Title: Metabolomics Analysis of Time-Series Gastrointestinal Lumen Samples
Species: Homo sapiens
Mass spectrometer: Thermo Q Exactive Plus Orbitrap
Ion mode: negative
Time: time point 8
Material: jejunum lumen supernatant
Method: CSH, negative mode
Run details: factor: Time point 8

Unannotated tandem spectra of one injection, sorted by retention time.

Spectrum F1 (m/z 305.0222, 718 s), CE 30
(99.0048, 201),(141.0154, 9999),(141.0518, 345)

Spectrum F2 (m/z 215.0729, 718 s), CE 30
(92.0490, 103),(93.0520, 129),(138.0376, 109),(142.9958, 110),(143.9991, 249),(147.0996, 626),(149.1151, 1114),(154.9460, 3908),(159.0092, 239),(172.9565, 686),(196.9926, 488),(215.0726, 9999)

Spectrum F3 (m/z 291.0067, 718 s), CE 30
(126.9997, 9999),(127.0358, 220),(141.0154, 4624),(141.0520, 241),(232.9240, 308)

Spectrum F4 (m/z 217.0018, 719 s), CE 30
(132.9802, 323),(156.9416, 448),(174.9911, 9999),(217.0019, 7831)

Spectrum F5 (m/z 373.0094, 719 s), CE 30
(126.9773, 223),(126.9997, 9999),(141.0155, 6899),(141.0509, 335),(209.0028, 294),(223.0185, 218),(331.2669, 2920)

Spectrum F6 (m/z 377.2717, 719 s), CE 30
(90.0168, 9198),(100.9743, 9306),(183.9599, 9101),(187.8075, 9999)

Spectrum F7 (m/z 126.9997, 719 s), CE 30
(93.9164, 9999)

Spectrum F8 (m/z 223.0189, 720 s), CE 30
(99.0048, 391),(141.0154, 9999),(141.0528, 285),(198.1670, 247)

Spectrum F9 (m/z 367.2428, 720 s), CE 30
(202.9867, 9999),(203.0980, 1628),(217.0021, 5742),(284.9031, 1069)

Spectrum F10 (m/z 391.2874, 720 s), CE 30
(200.0522, 4265),(213.3881, 2063),(331.2664, 9999)

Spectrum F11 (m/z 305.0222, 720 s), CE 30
(99.0048, 261),(141.0154, 9999),(141.0501, 387)

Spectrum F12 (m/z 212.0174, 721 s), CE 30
(92.0491, 3401),(136.0422, 2500),(140.9999, 3097),(146.0960, 5019),(148.1116, 9999),(156.0108, 2474)

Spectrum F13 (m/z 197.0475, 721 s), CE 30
(80.0658, 1146),(111.1167, 1061),(115.0386, 2212),(115.0750, 9999),(139.0060, 1680),(154.9460, 4868),(178.9254, 1261),(182.0040, 1348)

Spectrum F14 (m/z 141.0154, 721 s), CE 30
(132.7596, 9999)

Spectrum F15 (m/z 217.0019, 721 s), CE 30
(132.9805, 488),(156.9413, 536),(174.9911, 9999),(217.0018, 8627)

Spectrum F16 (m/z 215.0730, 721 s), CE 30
(92.0488, 124),(93.0522, 115),(138.0376, 149),(142.9955, 98),(143.9986, 252),(147.0994, 641),(149.1151, 1319),(154.9459, 4184),(158.0065, 102),(172.9567, 579),(196.9926, 399),(203.0938, 116),(215.0727, 9999)

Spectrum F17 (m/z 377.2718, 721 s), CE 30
(75.2772, 6894),(96.1977, 7792),(114.2828, 7109),(120.1833, 7587),(133.3569, 8852),(139.0698, 8974),(202.2923, 9999),(293.5055, 8227)

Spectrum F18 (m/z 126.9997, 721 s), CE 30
(75.3095, 9833),(82.2558, 9999),(87.6183, 9699)

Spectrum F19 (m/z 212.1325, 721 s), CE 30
(92.0490, 2988),(134.0267, 635),(136.0420, 2482),(141.0000, 3366),(146.0959, 4630),(148.1117, 9999),(156.0110, 2043)

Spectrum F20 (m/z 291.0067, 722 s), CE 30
(126.9997, 9999),(127.0355, 212),(141.0154, 4245),(203.0959, 244),(232.9235, 254)

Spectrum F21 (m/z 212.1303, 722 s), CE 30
(92.0491, 2994),(134.0265, 488),(136.0422, 2257),(141.0000, 3519),(146.0961, 4684),(148.1117, 9999),(156.0108, 2035),(212.1328, 555)

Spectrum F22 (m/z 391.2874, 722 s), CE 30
(136.1086, 1670),(200.9097, 2907),(331.2665, 9999),(348.6618, 1726)

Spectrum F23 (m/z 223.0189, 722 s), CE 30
(99.0050, 341),(141.0154, 9999),(198.1810, 307)

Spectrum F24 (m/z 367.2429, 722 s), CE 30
(172.9811, 1180),(202.9863, 9999),(217.0024, 5473),(226.0327, 1372)

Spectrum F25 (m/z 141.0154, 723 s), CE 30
(72.3955, 8896),(112.4146, 9052),(120.9538, 9247),(132.8536, 9999)

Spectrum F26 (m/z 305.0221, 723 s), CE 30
(99.0047, 306),(141.0154, 9999),(141.0497, 392)

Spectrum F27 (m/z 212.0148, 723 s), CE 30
(92.0490, 3279),(134.0267, 538),(136.0422, 2244),(140.9999, 3110),(146.0960, 4314),(148.1117, 9999),(156.0109, 1972)

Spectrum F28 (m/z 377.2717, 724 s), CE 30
(102.9556, 6948),(201.0902, 9999),(213.1893, 6225),(225.1152, 6562),(268.2774, 5629)

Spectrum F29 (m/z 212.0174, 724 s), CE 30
(92.0490, 2863),(134.0266, 504),(136.0423, 2555),(141.0001, 3700),(146.0961, 5092),(148.1116, 9999),(156.0109, 2240)

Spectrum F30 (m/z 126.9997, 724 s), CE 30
(75.8358, 9834),(110.4891, 9999)
